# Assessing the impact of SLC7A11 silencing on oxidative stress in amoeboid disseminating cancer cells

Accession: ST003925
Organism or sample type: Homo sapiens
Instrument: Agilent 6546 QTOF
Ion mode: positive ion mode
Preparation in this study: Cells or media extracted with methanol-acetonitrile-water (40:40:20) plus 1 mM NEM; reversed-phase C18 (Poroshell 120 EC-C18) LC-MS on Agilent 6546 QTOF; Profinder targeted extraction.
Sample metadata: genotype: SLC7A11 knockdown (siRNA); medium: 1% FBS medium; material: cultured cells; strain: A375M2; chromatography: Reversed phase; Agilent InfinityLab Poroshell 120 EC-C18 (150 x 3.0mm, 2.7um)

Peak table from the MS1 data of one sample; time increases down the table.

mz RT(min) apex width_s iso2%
322.345 18.40 4.8e3 20 -
437.342 18.40 4.5e3 16 -
372.363 18.42 1.3e4 18 -
482.253 18.42 6.4e3 40 -
413.239 18.42 5.4e3 15 -
321.238 18.42 5.1e3 22 -
240.267 18.42 4.9e3 10 -
943.656 18.43 2.1e4 63 -
389.170 18.43 8.2e3 6 -
315.154 18.43 6.6e3 5 -
945.662 18.43 6.3e3 46 -
436.340 18.45 1.0e4 17 -
365.191 18.45 8.0e3 7 -
400.339 18.45 5.1e3 7 -
149.030 18.47 1.3e4 61 -
426.355 18.47 1.1e4 5 -
434.336 18.47 6.4e3 71 -
388.381 18.47 5.1e3 16 -
337.073 18.47 4.7e3 7 -
372.345 18.48 2.1e4 5 -
653.357 18.48 1.3e4 6 -
566.318 18.48 9.5e3 7 -
433.337 18.48 9.0e3 5 -
539.242 18.48 7.0e3 6 -
150.026 18.50 1.6e4 56 -
317.171 18.50 6.4e3 5 -
895.584 18.50 6.4e3 5 -
544.335 18.50 6.0e3 7 -
381.179 18.52 2.4e4 5 -
771.454 18.52 1.1e4 5 -
397.157 18.52 6.8e3 5 -
223.110 18.53 1.0e4 7 -
326.657 18.57 1.4e4 4 -
326.679 18.57 1.2e4 4 -
326.634 18.57 1.1e4 4 -
326.699 18.57 8.6e3 4 -
326.722 18.57 7.3e3 5 -
502.323 18.57 5.9e3 30 -
326.881 18.57 5.1e3 4 -
326.744 18.57 4.6e3 5 -
326.900 18.57 4.6e3 4 -
345.182 18.58 1.2e4 6 -
590.317 18.58 6.5e3 7 -
568.335 18.58 5.5e3 7 -
327.082 18.58 4.9e3 5 -
524.272 18.58 4.8e3 6 -
609.332 18.60 1.9e4 7 -
495.217 18.62 5.6e3 5 -
930.671 18.65 1.8e4 33 -
353.133 18.65 1.1e4 6 -
572.269 18.65 6.6e3 6 -
280.160 18.65 5.8e3 51 -
570.277 18.65 4.8e3 10 -
550.287 18.67 1.2e4 6 -
528.305 18.67 9.7e3 6 -
346.345 18.67 6.3e3 4 -
599.233 18.67 6.3e3 5 -
456.318 18.67 4.7e3 73 -
481.251 18.68 1.7e4 60 -
359.238 18.68 1.5e4 6 -
340.392 18.68 8.0e3 4 -
573.169 18.68 6.0e3 6 -
480.341 18.68 5.2e3 38 -
436.339 18.70 1.4e4 33 -
944.662 18.72 1.3e4 36 -
209.152 18.72 1.3e4 7 -
416.370 18.72 1.0e4 6 -
116.088 18.72 9.0e3 59 -
807.549 18.72 4.8e3 17 -
309.324 18.73 7.5e3 5 -
393.288 18.73 5.5e3 60 -
431.294 18.73 5.3e3 10 -
548.291 18.73 5.2e3 29 -
279.157 18.75 2.1e4 51 -
482.256 18.75 4.9e3 22 -
360.360 18.77 1.3e4 5 -
927.725 18.77 1.0e4 8 -
387.268 18.77 6.8e3 9 -
387.270 18.78 7.9e3 7 -
931.672 18.78 5.6e3 36 -
544.336 18.78 5.4e3 9 -
504.303 18.78 4.7e3 7 -
343.243 18.80 5.7e3 7 -
299.217 18.80 5.5e3 7 -
566.317 18.82 6.2e3 9 -
305.207 18.82 5.8e3 15 -
526.310 18.82 4.8e3 29 -
761.582 18.82 4.5e3 45 -
167.033 18.83 1.8e4 58 -
381.143 18.83 1.3e4 6 -
365.263 18.83 4.9e3 43 -
879.515 18.85 2.1e4 6 32
897.524 18.85 1.1e4 6 32
247.071 18.85 1.1e4 7 -
755.386 18.85 5.1e3 7 -
343.130 18.85 5.1e3 6 -
399.096 18.85 4.8e3 5 -
105.033 18.87 8.4e3 6 -
381.086 18.87 6.9e3 7 -
431.246 18.87 5.0e3 12 -
397.138 18.88 1.2e4 5 -
358.347 18.88 6.0e3 22 -
487.226 18.88 5.7e3 8 -
367.128 18.90 1.9e4 6 -
757.402 18.90 9.7e3 5 -
581.252 18.90 7.8e3 8 -
804.598 18.90 6.3e3 8 -
542.318 18.90 5.2e3 9 -
520.335 18.90 5.0e3 8 -
333.313 18.92 7.3e3 44 -
945.668 18.92 4.7e3 22 -
481.402 18.93 6.2e3 7 -
408.181 18.93 5.3e3 6 -
544.298 18.93 4.6e3 16 -
598.248 18.95 2.3e4 7 -
547.246 18.95 1.1e4 5 -
119.085 18.95 9.0e3 5 -
1083.791 18.95 5.1e3 9 -
533.224 18.95 4.9e3 4 -
102.127 18.95 4.8e3 93 -
268.298 18.97 1.6e4 5 -
387.088 18.97 6.7e3 5 -
433.179 18.97 5.6e3 5 -
666.234 18.97 5.3e3 6 -
901.506 18.97 5.1e3 5 -
347.181 18.98 1.4e4 6 -
226.950 18.98 8.1e3 65 -
519.346 18.98 8.0e3 7 -
351.028 18.98 4.8e3 6 -
369.382 19.00 7.9e3 20 -
251.124 19.00 6.5e3 7 -
498.303 19.00 6.1e3 9 -
435.169 19.02 6.4e3 6 -
504.277 19.02 6.1e3 7 -
470.365 19.02 5.9e3 8 -
475.321 19.03 1.7e4 7 -
457.151 19.03 8.8e3 5 -
556.395 19.03 5.4e3 29 -
311.293 19.05 1.4e4 6 -
437.212 19.05 5.9e3 10 -
539.440 19.05 4.8e3 18 -
607.240 19.05 4.6e3 4 -
556.452 19.07 9.0e3 6 -
426.340 19.07 8.6e3 7 -
428.371 19.07 8.1e3 10 -
659.255 19.08 6.4e3 4 -
451.192 19.08 5.8e3 4 -
388.358 19.08 5.1e3 22 -
200.200 19.10 7.6e3 7 -
382.314 19.10 7.6e3 8 -
409.234 19.10 6.9e3 6 -
472.227 19.10 5.0e3 6 -
365.287 19.10 4.5e3 10 -
354.407 19.12 2.0e4 5 -
241.176 19.12 8.3e3 6 -
633.450 19.12 5.9e3 26 -
537.358 19.12 5.6e3 33 -
539.315 19.13 6.8e3 6 -
255.191 19.13 6.5e3 7 -
299.229 19.13 4.5e3 6 -
642.235 19.15 9.4e3 7 -
509.224 19.15 7.5e3 5 -
321.262 19.15 5.8e3 8 -
421.254 19.15 4.9e3 12 -
351.176 19.17 1.6e4 15 -
710.220 19.17 7.5e3 6 -
571.360 19.17 6.7e3 50 -
1081.541 19.17 6.1e3 4 -
713.331 19.17 4.7e3 14 -
397.138 19.17 4.5e3 6 -
596.330 19.18 1.2e4 8 -
556.367 19.18 8.9e3 12 -
400.391 19.18 5.9e3 6 -
611.241 19.18 4.8e3 5 -
618.312 19.20 1.6e4 8 -
439.227 19.20 1.4e4 15 -
592.333 19.20 5.7e3 9 -
232.110 19.20 5.6e3 5 -
465.244 19.25 7.4e3 6 -
621.378 19.25 4.7e3 10 -
319.223 19.27 1.7e4 8 -
497.218 19.28 1.0e4 6 -
363.175 19.28 6.0e3 4 -
353.191 19.28 5.0e3 18 -
409.216 19.28 4.7e3 5 -
451.227 19.30 1.9e4 6 -
843.365 19.30 6.7e3 6 -
467.199 19.30 4.8e3 4 -
345.165 19.32 2.4e4 6 -
245.152 19.32 7.5e3 18 -
444.401 19.32 6.0e3 6 -
717.429 19.33 7.5e3 7 -
381.144 19.33 6.5e3 10 -
837.339 19.33 5.5e3 7 -
273.146 19.35 2.0e4 7 -
213.126 19.35 1.9e4 6 -
185.131 19.35 6.2e3 6 -
105.069 19.35 5.0e3 7 -
157.100 19.35 4.7e3 11 -
209.095 19.37 1.6e4 6 -
